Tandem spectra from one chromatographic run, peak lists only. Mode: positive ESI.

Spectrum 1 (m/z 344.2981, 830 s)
92.9984 : 10
111.9866 : 13
158.0995 : 10
190.9349 : 11
198.1516 : 8
205.0919 : 8
255.1261 : 8
256.2620 : 69
293.9584 : 11
311.9133 : 10
312.1758 : 15
326.2832 : 40
327.0804 : 9
344.2975 : 100

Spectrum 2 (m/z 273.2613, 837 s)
57.0702 : 6
90.9755 : 5
217.0459 : 4
237.1853 : 2
256.3087 : 1
273.2604 : 100

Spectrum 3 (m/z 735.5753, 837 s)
60.0800 : 6
133.0873 : 4
144.0400 : 5
177.1114 : 6
184.0738 : 100
185.0781 : 13
225.8229 : 4
230.2517 : 4
276.8445 : 3
722.3982 : 4
726.1835 : 4
726.4045 : 3
732.8110 : 4
735.5756 : 7

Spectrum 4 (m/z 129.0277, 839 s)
52.9459 : 2
55.0538 : 3
56.9410 : 8
68.9822 : 14
69.0679 : 3
76.9971 : 27
77.0239 : 1
79.0123 : 12
83.0091 : 3
84.9607 : 22
97.0039 : 100
100.9541 : 6
109.0236 : 9

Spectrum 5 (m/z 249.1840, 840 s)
57.0693 : 16
103.0296 : 71
103.0631 : 5
109.1004 : 28
121.9093 : 4
167.9936 : 72
184.9597 : 14
185.0258 : 26
198.9097 : 14
249.1814 : 100

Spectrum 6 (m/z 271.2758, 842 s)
82.9980 : 4
97.1013 : 5
193.1539 : 3
207.8795 : 1
228.1112 : 3
238.9143 : 2
239.1152 : 4
239.1638 : 6
239.1851 : 3
239.9386 : 10
240.0189 : 2
240.2318 : 7
254.2423 : 3
271.2757 : 100

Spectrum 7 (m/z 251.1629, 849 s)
121.0280 : 20
159.1153 : 24
160.9895 : 16
174.9628 : 43
186.9905 : 91
192.9384 : 25
204.9092 : 25
206.0239 : 18
209.1126 : 31
215.9433 : 16
218.9100 : 15
218.9283 : 17
218.9978 : 16
251.1601 : 100

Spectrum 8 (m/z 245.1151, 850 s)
71.0871 : 64
80.9448 : 48
139.1153 : 73
153.1248 : 100
154.1265 : 15
180.9566 : 70
181.0112 : 29
182.9665 : 24
183.0092 : 24
185.0583 : 38
198.9112 : 72
198.9773 : 44
212.9403 : 22
226.9086 : 84

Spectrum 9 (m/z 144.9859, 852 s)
84.9598 : 100
84.9937 : 2
98.9763 : 5
101.0101 : 8
112.9932 : 4
113.0067 : 1

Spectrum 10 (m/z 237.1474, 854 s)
71.0472 : 53
77.0380 : 97
96.0782 : 73
138.0933 : 54
140.9843 : 52
149.0578 : 64
160.9135 : 43
160.9904 : 44
172.9322 : 57
190.0803 : 81
191.0671 : 53
192.9421 : 85
207.0642 : 43
218.9939 : 100

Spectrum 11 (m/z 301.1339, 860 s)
80.0489 : 8
84.9608 : 31
111.1161 : 7
127.0061 : 100
145.0128 : 13
173.0084 : 10
189.1693 : 5
213.0794 : 28
222.8860 : 5
238.9664 : 10
240.2348 : 21
255.0491 : 11
255.1289 : 30
269.1574 : 5

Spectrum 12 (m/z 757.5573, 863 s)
83.0481 : 2
111.1175 : 3
146.9807 : 2
574.4924 : 2
646.2425 : 7
696.1644 : 2
701.6310 : 2
711.0533 : 4
743.3958 : 4
747.2647 : 3
748.4343 : 2
749.8268 : 6
750.4126 : 3
757.5563 : 100

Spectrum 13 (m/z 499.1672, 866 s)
232.1330 : 2
325.0930 : 1
366.4097 : 1
453.1588 : 2
454.3756 : 1
467.0780 : 2
467.1599 : 2
475.8522 : 2
480.4754 : 4
481.1628 : 1
485.5648 : 1
486.2017 : 1
499.1669 : 100

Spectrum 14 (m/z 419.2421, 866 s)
57.0335 : 1
57.0683 : 2
69.0680 : 1
119.0878 : 2
124.0067 : 2
176.1608 : 3
209.0984 : 2
265.0689 : 3
277.0752 : 2
288.2528 : 2
289.2527 : 1
323.1497 : 2
403.8725 : 2
419.2422 : 100

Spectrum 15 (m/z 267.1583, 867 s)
55.0530 : 17
68.9994 : 80
93.0678 : 55
101.0579 : 13
117.0908 : 97
123.0560 : 100
123.1022 : 2
142.9832 : 28
143.0102 : 11
158.8787 : 12
169.9384 : 28
190.8975 : 40
217.9402 : 51
217.9804 : 2

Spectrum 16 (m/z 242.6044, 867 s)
57.0682 : 4
71.0865 : 4
99.0814 : 2
103.0551 : 8
135.0801 : 3
160.0470 : 18
173.1310 : 1
196.0817 : 5
210.9493 : 5
221.1385 : 5
225.0611 : 3
227.0845 : 100
227.2093 : 1

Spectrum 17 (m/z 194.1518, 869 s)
161.9758 : 7
194.1523 : 100

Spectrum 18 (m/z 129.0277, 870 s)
55.0152 : 9
57.0685 : 12
68.9813 : 36
69.0708 : 5
69.9855 : 13
73.0633 : 7
76.9973 : 21
79.0130 : 14
83.0078 : 8
84.9598 : 17
96.9671 : 5
97.0044 : 100
109.0241 : 14
111.1194 : 12

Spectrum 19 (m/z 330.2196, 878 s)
158.1049 : 2
246.1482 : 1
253.1312 : 1
283.0384 : 3
285.1606 : 32
295.2265 : 2
297.9373 : 1
297.9745 : 2
298.9108 : 4
299.1148 : 2
311.9202 : 5
312.9078 : 1
312.9994 : 1
330.2205 : 100

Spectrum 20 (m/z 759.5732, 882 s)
185.0785 : 2
309.1891 : 2
391.2563 : 1
391.3643 : 1
462.9696 : 1
728.0657 : 1
736.8773 : 4
747.6967 : 1
751.5458 : 3
752.3632 : 2
754.4521 : 1
757.2762 : 6
757.4139 : 1
759.5731 : 100

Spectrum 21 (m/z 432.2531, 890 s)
73.0265 : 12
83.0493 : 29
98.9840 : 72
105.0694 : 17
119.0871 : 37
181.0262 : 13
190.0496 : 15
210.9476 : 20
219.0501 : 19
275.0682 : 21
313.1100 : 11
318.9420 : 12
331.1325 : 98
387.1944 : 100

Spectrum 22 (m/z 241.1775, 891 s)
137.1310 : 3
183.0978 : 1
191.2028 : 1
195.0138 : 2
208.8810 : 6
221.1885 : 1
223.1580 : 3
223.2001 : 3
241.1777 : 100

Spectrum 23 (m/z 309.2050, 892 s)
235.1340 : 2
245.0909 : 3
249.1777 : 2
272.9529 : 2
277.0221 : 3
277.0524 : 3
277.1166 : 2
277.8977 : 1
284.0032 : 2
290.9221 : 3
291.1918 : 1
293.0464 : 3
293.1435 : 2
309.2055 : 100

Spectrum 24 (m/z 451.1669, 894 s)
265.1615 : 2
293.1816 : 1
387.1494 : 2
387.1911 : 1
391.3663 : 1
391.4091 : 1
395.1001 : 9
418.9128 : 1
419.0653 : 1
433.1441 : 3
433.3205 : 1
434.2281 : 1
434.8889 : 2
451.1672 : 100

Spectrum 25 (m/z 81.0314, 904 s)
61.8909 : 9
81.0310 : 100

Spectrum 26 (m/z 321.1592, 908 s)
89.0583 : 27
97.0673 : 30
107.0693 : 18
119.0848 : 19
139.0731 : 17
188.9147 : 11
230.9717 : 17
238.9321 : 18
263.1702 : 9
265.1010 : 10
271.1668 : 9
271.1863 : 9
289.0673 : 17
321.1575 : 100

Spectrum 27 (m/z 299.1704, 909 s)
133.0360 : 2
134.0500 : 6
183.0927 : 46
210.0754 : 2
211.0880 : 100
211.1406 : 2
211.8472 : 2
212.0852 : 2
228.0852 : 2
229.1005 : 4
253.1353 : 15
281.1474 : 3

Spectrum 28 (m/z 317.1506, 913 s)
57.0677 : 52
129.1083 : 72
130.0733 : 58
179.1038 : 23
233.1506 : 100
252.9007 : 88
255.1167 : 25
257.0818 : 30
261.0772 : 28
266.9839 : 81
267.1718 : 28
285.1375 : 40
289.0691 : 38
298.9087 : 44

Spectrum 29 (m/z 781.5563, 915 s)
118.1026 : 2
385.0937 : 1
391.3577 : 1
469.3463 : 1
598.4902 : 2
721.4612 : 1
749.5073 : 1
751.4345 : 2
759.5466 : 1
762.7271 : 5
762.7922 : 1
762.8330 : 1
772.0309 : 1
781.5551 : 100

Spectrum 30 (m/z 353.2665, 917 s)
80.9485 : 22
83.0484 : 22
84.9616 : 21
105.0354 : 19
125.0214 : 18
137.0764 : 22
238.8898 : 21
302.9313 : 18
303.1019 : 21
321.1509 : 24
321.2091 : 70
335.1903 : 19
335.2180 : 30
353.2642 : 100

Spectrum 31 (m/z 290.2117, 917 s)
164.0273 : 3
242.2479 : 5
257.9600 : 10
258.0269 : 7
258.0668 : 7
258.1479 : 2
258.9317 : 5
271.9605 : 2
272.2322 : 6
273.2242 : 4
276.7234 : 2
288.0134 : 3
290.2077 : 100

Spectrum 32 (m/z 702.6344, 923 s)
58.0653 : 4
332.2783 : 3
332.3320 : 85
332.4054 : 1
333.0014 : 2
333.3362 : 100
334.3434 : 23
335.3396 : 1
479.4922 : 3
633.0344 : 4

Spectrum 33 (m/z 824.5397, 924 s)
70.0641 : 6
86.0975 : 16
146.9814 : 18
159.0737 : 8
337.1489 : 6
478.3340 : 15
504.3464 : 12
573.4791 : 8
664.8653 : 6
697.4771 : 36
698.4767 : 7
756.5523 : 100
799.5003 : 9
824.5362 : 6

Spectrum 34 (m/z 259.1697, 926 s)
57.0689 : 33
84.9663 : 11
125.0298 : 26
134.8804 : 32
171.0799 : 8
177.1233 : 29
194.9090 : 20
194.9437 : 13
197.0296 : 100
203.1052 : 21
212.9257 : 8
226.9607 : 9
227.0419 : 20
259.1703 : 82

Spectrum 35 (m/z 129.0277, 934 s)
84.9593 : 7
85.0125 : 6
85.0218 : 5
97.0029 : 16
100.9302 : 6
101.0614 : 15
109.0254 : 8
109.0819 : 1
111.0439 : 25
111.1017 : 1
129.0302 : 100

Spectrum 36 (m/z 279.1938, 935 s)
149.0242 : 2
167.0342 : 7
195.1437 : 1
205.0851 : 3
246.9436 : 1
247.0456 : 4
247.1567 : 2
262.0798 : 1
279.1930 : 100

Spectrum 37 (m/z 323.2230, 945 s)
85.1036 : 3
222.8875 : 2
270.9163 : 5
279.1505 : 2
290.8357 : 1
290.9230 : 4
291.1942 : 36
302.1994 : 1
304.9070 : 3
305.1607 : 1
305.2462 : 1
307.2056 : 5
308.9290 : 2
323.2196 : 100

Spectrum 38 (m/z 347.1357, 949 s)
56.0490 : 8
88.9792 : 4
91.0559 : 10
100.0826 : 4
122.0760 : 4
198.1898 : 7
215.1060 : 3
216.9989 : 100
235.0112 : 10
254.2844 : 6
255.0602 : 5
291.0709 : 14
299.3119 : 7
328.3263 : 8

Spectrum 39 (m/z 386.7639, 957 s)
56.9639 : 5
71.0725 : 5
86.0966 : 34
164.0202 : 3
172.1141 : 3
207.1726 : 3
207.9710 : 3
215.1444 : 3
233.1581 : 3
293.1687 : 3
294.1800 : 4
295.1948 : 100
296.1984 : 31
350.2020 : 3

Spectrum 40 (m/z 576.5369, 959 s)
67.0533 : 6
71.0813 : 3
77.8746 : 1
341.3050 : 3
377.3096 : 1
394.9067 : 1
529.8298 : 4
551.5120 : 1
553.2142 : 3
555.3047 : 2
560.2188 : 2
561.4432 : 1
567.8804 : 1
576.5352 : 100

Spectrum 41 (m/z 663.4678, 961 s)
57.0686 : 16
81.0689 : 11
91.0524 : 10
133.0862 : 6
383.1426 : 5
439.2038 : 10
495.2652 : 62
497.3829 : 9
536.2842 : 5
551.3316 : 100
570.3194 : 12
607.3923 : 77
608.4037 : 7
617.4892 : 6

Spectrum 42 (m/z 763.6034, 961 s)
184.0753 : 3
447.2881 : 2
478.3262 : 3
598.3915 : 3
703.3187 : 1
729.2411 : 1
730.5267 : 2
730.8719 : 1
731.4419 : 2
745.3849 : 1
750.4969 : 2
754.5002 : 1
760.3688 : 2
763.6055 : 100

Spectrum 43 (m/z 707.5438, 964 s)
57.0704 : 2
86.0968 : 4
121.1021 : 1
184.0742 : 100
185.0766 : 17
186.0779 : 2
224.1360 : 3
352.3182 : 2
451.3044 : 1
527.1811 : 2
551.5060 : 1
590.7115 : 2
667.0220 : 2
707.5407 : 14

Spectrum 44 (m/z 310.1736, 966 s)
81.9962 : 9
83.0863 : 4
126.0227 : 6
148.0414 : 3
179.0712 : 4
182.0883 : 4
219.1105 : 2
223.1374 : 19
225.1503 : 2
260.1267 : 2
266.1790 : 100
267.1834 : 2
282.1709 : 3
310.1689 : 47

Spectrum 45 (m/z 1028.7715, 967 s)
71.0852 : 2
72.0765 : 2
86.0948 : 4
146.9802 : 11
551.4990 : 3
552.5021 : 3
573.4885 : 6
574.4820 : 8
697.4783 : 9
698.4819 : 29
756.5502 : 39
757.5550 : 100
758.5569 : 6
816.3138 : 5

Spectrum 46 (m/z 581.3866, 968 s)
90.0556 : 4
254.2092 : 4
266.1780 : 11
309.2028 : 7
310.1694 : 100
310.2389 : 4
361.1264 : 5
381.2108 : 7
399.2168 : 20
493.4038 : 13
519.3823 : 6
537.3894 : 7
563.3788 : 4
581.3851 : 81

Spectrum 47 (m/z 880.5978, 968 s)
185.1692 : 1
316.1866 : 16
466.2627 : 1
472.1600 : 1
478.3322 : 4
479.3283 : 1
568.3871 : 2
587.3817 : 3
608.8657 : 2
609.3832 : 100
610.3896 : 7
626.5391 : 2
699.0131 : 2
745.5623 : 2

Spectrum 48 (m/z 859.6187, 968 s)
316.1875 : 100
316.2613 : 2
317.1884 : 38
318.1957 : 1
587.3882 : 9
588.3879 : 19
588.5352 : 1
589.3926 : 3
859.6072 : 2

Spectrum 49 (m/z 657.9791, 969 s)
236.1315 : 2
296.1884 : 1
310.1654 : 1
394.2396 : 2
478.3197 : 1
521.8674 : 2
522.3750 : 15
522.8727 : 5
533.3846 : 1
618.3884 : 2
657.9773 : 100

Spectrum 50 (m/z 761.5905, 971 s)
62.9625 : 3
86.0957 : 3
124.9993 : 3
184.0743 : 100
185.0774 : 18
186.0764 : 2
761.5896 : 12

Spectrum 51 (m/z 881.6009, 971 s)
57.0684 : 4
184.0736 : 4
316.1861 : 32
317.1898 : 13
478.3301 : 11
479.3283 : 4
609.3844 : 51
610.3861 : 100
611.3885 : 4
618.4341 : 3
745.5457 : 3
746.0589 : 5
875.8588 : 5
881.5891 : 36

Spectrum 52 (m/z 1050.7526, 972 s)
86.0979 : 9
146.9833 : 12
479.3332 : 9
551.5044 : 7
574.4877 : 13
630.8456 : 9
697.4841 : 21
698.4800 : 22
756.5515 : 47
757.5542 : 97
758.5529 : 7
779.5458 : 9
780.5482 : 10
1050.7513 : 100

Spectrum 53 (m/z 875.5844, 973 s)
72.0800 : 4
294.2040 : 13
333.1700 : 4
478.3362 : 4
603.3687 : 62
604.3704 : 100
611.8997 : 5
739.5321 : 8
739.5652 : 4
739.9566 : 7
740.0384 : 3
864.9586 : 6
865.4270 : 3
875.5767 : 11

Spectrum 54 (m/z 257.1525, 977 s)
53.0385 : 45
91.8695 : 8
109.0987 : 51
128.1024 : 100
225.1132 : 53
238.9487 : 13
240.1908 : 29

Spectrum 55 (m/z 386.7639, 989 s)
57.0704 : 4
71.0732 : 5
86.0977 : 28
109.0983 : 4
131.0516 : 4
163.0173 : 6
166.0642 : 5
181.0297 : 3
213.0025 : 3
275.2009 : 2
293.1753 : 8
294.1839 : 3
295.1961 : 100
296.1971 : 9

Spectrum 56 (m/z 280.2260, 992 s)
58.0631 : 70
110.1047 : 39
149.0242 : 100
187.9414 : 28
187.9587 : 5
280.2218 : 57

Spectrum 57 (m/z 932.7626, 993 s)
57.0694 : 2
67.0170 : 3
133.0868 : 2
270.3167 : 100
271.1910 : 2
271.3188 : 4
283.0202 : 2
378.1900 : 2
551.3326 : 5
607.3898 : 17
663.4548 : 14
727.4601 : 2
756.5369 : 2
932.7559 : 2

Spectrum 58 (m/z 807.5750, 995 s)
86.0950 : 3
99.1034 : 2
125.0008 : 3
127.0464 : 1
156.9879 : 2
184.0743 : 100
185.0762 : 16
237.0767 : 1
344.1605 : 1
698.4877 : 1
756.5383 : 1
799.5125 : 1
807.5716 : 13

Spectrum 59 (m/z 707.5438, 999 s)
124.9998 : 4
184.0743 : 100
184.1412 : 1
185.0763 : 13
186.0774 : 2
707.5432 : 11

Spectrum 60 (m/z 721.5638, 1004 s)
59.0484 : 3
59.0619 : 2
73.0274 : 2
86.1039 : 2
90.9753 : 2
102.0679 : 3
124.9988 : 2
133.0862 : 3
184.0742 : 100
185.0769 : 21
186.0754 : 2
492.7283 : 3
552.5132 : 2
584.8587 : 3

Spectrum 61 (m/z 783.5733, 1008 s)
60.0409 : 3
86.0953 : 6
87.0989 : 3
89.0570 : 3
125.0019 : 4
146.9820 : 28
184.0738 : 100
185.0762 : 16
600.5063 : 18
601.5156 : 4
723.4814 : 3
724.4965 : 32
725.5114 : 3
783.5695 : 41

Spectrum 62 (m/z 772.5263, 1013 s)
104.1025 : 1
109.0856 : 2
442.2757 : 3
577.5273 : 1
583.1364 : 2
709.6735 : 1
727.2316 : 1
734.5785 : 2
756.5348 : 1
756.6714 : 1
761.5840 : 2
763.0292 : 1
768.0316 : 1
772.5248 : 100

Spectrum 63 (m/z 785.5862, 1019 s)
146.9812 : 1
184.0744 : 6
185.0734 : 2
447.4321 : 1
448.4295 : 2
726.5126 : 2
738.1411 : 1
740.5527 : 1
762.4146 : 1
763.1718 : 1
767.6104 : 2
770.9402 : 1
782.9348 : 1
785.5859 : 100

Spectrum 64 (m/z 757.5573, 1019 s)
551.4973 : 1
734.5647 : 1
741.5406 : 1
757.5573 : 100

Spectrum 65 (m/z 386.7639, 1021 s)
102.1297 : 1
295.1568 : 5
295.1959 : 9
296.2025 : 1
334.1516 : 1
339.8983 : 1
354.2502 : 2
354.9181 : 2
355.2137 : 5
355.2628 : 2
369.0926 : 3
369.3404 : 2
371.2561 : 1
386.7640 : 100

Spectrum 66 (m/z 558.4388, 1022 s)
88.0749 : 1
104.1051 : 2
147.1169 : 3
184.0741 : 2
220.9274 : 1
256.2651 : 39
257.2694 : 2
294.8571 : 2
371.1662 : 1
382.3216 : 2
417.3613 : 1
476.0250 : 2
482.9333 : 1
558.4387 : 100

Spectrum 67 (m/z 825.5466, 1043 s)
86.0981 : 16
117.0919 : 4
184.0763 : 5
551.5069 : 6
573.4734 : 5
574.4846 : 5
601.3873 : 3
697.4727 : 7
698.4810 : 13
756.5667 : 5
757.5552 : 51
780.5430 : 4
782.5626 : 3
825.5553 : 100

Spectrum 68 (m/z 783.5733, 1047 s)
55.0541 : 5
86.0946 : 20
93.0725 : 5
125.1327 : 4
146.9821 : 32
184.0738 : 100
185.0781 : 14
478.3315 : 6
599.4971 : 6
600.5043 : 18
601.5085 : 6
724.4966 : 25
725.5061 : 4
783.5724 : 49

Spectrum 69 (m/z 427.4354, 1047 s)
71.0302 : 2
99.0638 : 5
339.3463 : 5
340.0151 : 1
340.1544 : 1
340.3467 : 1
394.9628 : 2
395.0105 : 2
395.4084 : 14
397.0638 : 1
427.4343 : 100

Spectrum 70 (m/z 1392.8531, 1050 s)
756.5493 : 11
867.5803 : 1
1016.5007 : 1
1386.3643 : 2
1387.1451 : 1
1389.9697 : 1
1390.7924 : 4
1392.8521 : 100

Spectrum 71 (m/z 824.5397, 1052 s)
299.1979 : 1
492.2664 : 2
573.9919 : 1
651.3515 : 1
697.4868 : 1
756.5463 : 5
757.5674 : 1
778.7505 : 1
793.5121 : 1
801.4568 : 1
824.5393 : 100

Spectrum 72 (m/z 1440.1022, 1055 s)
86.0954 : 2
104.1035 : 4
184.0749 : 100
198.0935 : 1
705.5243 : 2
706.5419 : 22
707.5360 : 6
734.5717 : 38
734.6448 : 3
735.5793 : 5
819.5121 : 3
889.6031 : 2
1408.8212 : 2
1440.0996 : 70

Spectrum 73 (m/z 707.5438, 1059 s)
86.0973 : 1
104.1065 : 4
124.9990 : 1
126.0027 : 1
166.0603 : 2
184.0740 : 100
185.0773 : 19
311.2596 : 4
350.1785 : 2
468.3066 : 2
478.3373 : 1
492.3477 : 1
679.5107 : 1
707.5419 : 10

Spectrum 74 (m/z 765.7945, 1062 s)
86.0961 : 8
130.1606 : 8
184.0741 : 7
186.2213 : 6
369.3858 : 100
397.4172 : 85
398.4225 : 9
478.3329 : 28
479.3348 : 5
502.3287 : 4
504.3462 : 7
510.3069 : 5
637.4236 : 5
638.4362 : 5

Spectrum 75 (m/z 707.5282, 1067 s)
60.0804 : 6
86.0939 : 2
87.0415 : 2
87.0996 : 2
184.0745 : 100
184.1229 : 1
185.0786 : 18
186.0776 : 2
295.1937 : 1
311.2554 : 2
502.3697 : 2
590.2505 : 2
592.8113 : 1
632.1317 : 2

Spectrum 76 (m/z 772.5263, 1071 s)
478.3308 : 1
478.3605 : 1
491.1492 : 1
591.3688 : 1
687.7113 : 1
713.4578 : 4
741.3783 : 2
755.5182 : 1
756.1974 : 3
756.5444 : 1
756.6044 : 2
767.6727 : 1
772.5292 : 100

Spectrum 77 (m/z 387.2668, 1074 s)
71.0838 : 4
86.0964 : 19
125.0004 : 6
130.1585 : 2
136.9989 : 2
162.9489 : 2
163.0120 : 1
167.0571 : 2
181.0282 : 2
222.0262 : 1
268.1559 : 1
295.1957 : 100
296.1997 : 15
297.2020 : 3

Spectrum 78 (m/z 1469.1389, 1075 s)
80.9496 : 1
86.0970 : 2
184.0737 : 84
185.0781 : 10
198.0918 : 2
732.5604 : 3
734.5728 : 39
735.5751 : 54
735.6611 : 1
736.5864 : 4
748.5886 : 2
749.6000 : 2
756.5472 : 3
1469.1395 : 100

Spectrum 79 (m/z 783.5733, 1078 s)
105.1120 : 4
146.9823 : 11
184.0749 : 100
185.0762 : 7
202.1270 : 3
387.0609 : 4
539.2108 : 3
577.5108 : 2
578.5172 : 3
579.5342 : 3
600.5081 : 8
724.5009 : 9
725.5063 : 5
783.5737 : 30

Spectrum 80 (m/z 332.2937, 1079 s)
54.9869 : 13
89.0605 : 15
91.0558 : 16
98.1036 : 7
149.0620 : 14
256.9959 : 100
265.0530 : 10
268.1555 : 26
277.8638 : 19
281.9518 : 8
301.1555 : 10
301.1756 : 26
322.8395 : 33
332.2975 : 57

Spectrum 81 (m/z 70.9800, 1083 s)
68.9632 : 4
70.9804 : 100

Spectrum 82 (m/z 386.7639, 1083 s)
71.0749 : 3
86.0966 : 22
162.9497 : 2
163.0181 : 8
166.0627 : 2
191.1435 : 2
225.2018 : 2
290.1343 : 2
293.1759 : 2
295.1951 : 100
295.2592 : 4
296.2012 : 15
302.8083 : 2
379.1970 : 3

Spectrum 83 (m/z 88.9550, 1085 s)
56.9425 : 47
56.9704 : 1
56.9867 : 1
59.0064 : 22
60.9559 : 20
60.9842 : 22
71.9287 : 31
88.9525 : 100

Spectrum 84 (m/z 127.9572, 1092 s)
51.9380 : 10
55.9465 : 100
55.9822 : 4
68.9778 : 6
77.9421 : 5
83.9292 : 6
84.0169 : 6
95.8969 : 12
96.9378 : 79
97.0054 : 11
97.9989 : 26
99.9330 : 17
100.9337 : 22
113.0703 : 15

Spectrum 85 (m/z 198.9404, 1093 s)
84.9603 : 100
90.9782 : 6
105.0129 : 9
124.9399 : 14
135.0199 : 11
150.9239 : 12
150.9984 : 7
152.9056 : 10
153.0294 : 5
163.0152 : 7
166.9391 : 12
166.9568 : 6
167.0469 : 10
168.9778 : 6

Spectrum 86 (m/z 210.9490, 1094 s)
125.0604 : 7
150.9682 : 7
167.8969 : 17
168.9130 : 12
178.8810 : 8
178.9596 : 31
178.9849 : 18
180.9942 : 10
192.9409 : 15
192.9774 : 4
193.0454 : 19
194.9609 : 22
198.9724 : 13
210.9477 : 100

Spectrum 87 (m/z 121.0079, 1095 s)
62.9826 : 6
64.9796 : 2
88.9531 : 100
89.0177 : 5
90.9485 : 3
90.9928 : 3
91.0337 : 9
91.1113 : 2
92.9348 : 3
93.0137 : 4
104.9327 : 2
104.9510 : 3
104.9759 : 3
121.0070 : 47

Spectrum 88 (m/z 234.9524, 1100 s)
84.9604 : 49
100.9996 : 17
166.9525 : 20
170.9341 : 33
171.0120 : 17
172.9329 : 45
188.9437 : 32
190.9431 : 34
198.9622 : 26
202.8233 : 12
202.9342 : 14
202.9864 : 14
216.9401 : 100
217.0067 : 28

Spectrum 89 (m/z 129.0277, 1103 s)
56.9425 : 9
68.9802 : 4
69.9833 : 5
84.9582 : 2
85.0142 : 6
96.9365 : 1
97.0052 : 12
100.9323 : 28
101.0096 : 4
109.0282 : 3
129.0301 : 100

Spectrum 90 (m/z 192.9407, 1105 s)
61.0278 : 14
72.9858 : 9
82.9513 : 15
84.9597 : 100
95.0873 : 11
128.9558 : 10
128.9652 : 12
131.0113 : 29
132.9027 : 15
145.0253 : 12
160.9369 : 18
161.0204 : 26
174.9751 : 12
192.9385 : 16

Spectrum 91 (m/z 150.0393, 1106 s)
84.9594 : 20
85.9631 : 7
87.9598 : 15
102.9475 : 38
104.9625 : 9
115.9538 : 9
115.9642 : 6
116.9856 : 33
117.9712 : 100
117.9873 : 38
119.9498 : 21
119.9874 : 76
132.0282 : 19
150.0388 : 53

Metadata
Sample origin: Mus musculus
Acquired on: 6545 Q-TOF LC/MS
Preparation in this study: BALF extracted with chloroform-methanol-water (1:3:1); LC-MS/MS on Agilent 6545 Q-TOF, Poroshell 120 SB-C18 column (2.1x100 mm, 2.7 um), positive mode.
Sample: extract: chloroform-methanol-water (1:3:1); health: healthy; treatment: untreated; material: bronchoalveolar lavage fluid; latitude and longitude as deposited: 40.00 N, 83.02 W
Project: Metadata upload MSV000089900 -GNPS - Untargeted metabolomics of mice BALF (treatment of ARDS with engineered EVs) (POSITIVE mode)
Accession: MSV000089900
